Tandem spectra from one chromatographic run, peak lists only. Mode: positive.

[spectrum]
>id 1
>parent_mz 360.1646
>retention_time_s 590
mass,abundance
105.0322,24
163.0743,100
164.0769,13
226.9504,3

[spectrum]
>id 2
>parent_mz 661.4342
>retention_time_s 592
mass,abundance
207.0623,24
225.0710,26
269.2447,46
283.2597,42
309.2773,43
356.2055,28
365.1327,100
366.1348,43
658.5016,26
659.5073,31

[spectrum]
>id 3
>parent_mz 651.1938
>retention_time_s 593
mass,abundance
158.9722,6
243.0863,6
261.1066,6
264.1186,9
282.1321,10
337.1017,100
338.1029,36
355.1946,6
365.1363,8
366.1347,7

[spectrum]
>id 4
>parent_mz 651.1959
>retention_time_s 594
mass,abundance
151.1179,5
163.1124,5
192.1369,5
239.0950,5
337.1031,100
338.1075,30
339.1041,13
340.0937,7
365.1379,8
649.3856,5

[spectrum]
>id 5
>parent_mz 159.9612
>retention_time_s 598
mass,abundance
95.9715,12
97.9676,68
113.9627,25
115.9774,14
117.9331,35
128.9487,14
130.9641,14
141.9564,100
142.9599,12
143.9985,17

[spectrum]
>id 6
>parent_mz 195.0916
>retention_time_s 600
mass,abundance
105.0325,100
106.0342,19
123.0416,30
129.9830,6
133.0152,6
137.0977,6
146.9672,6
154.9642,6
170.9744,7
177.0931,8

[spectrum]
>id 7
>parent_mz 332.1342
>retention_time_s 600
mass,abundance
105.0322,21
106.0323,4
149.0588,100
150.0626,15
151.0653,4
219.9658,3
228.0202,3
253.8881,5
292.1147,3
311.9040,3

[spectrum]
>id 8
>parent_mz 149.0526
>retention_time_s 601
mass,abundance
104.0029,4
105.0269,24
106.0014,5
106.0342,6
129.9461,5
130.9588,5
131.9658,7
131.9972,8
132.9503,8
149.0519,100

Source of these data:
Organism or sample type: Homo sapiens
MS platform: maXis
Material: skin swab
Dataset: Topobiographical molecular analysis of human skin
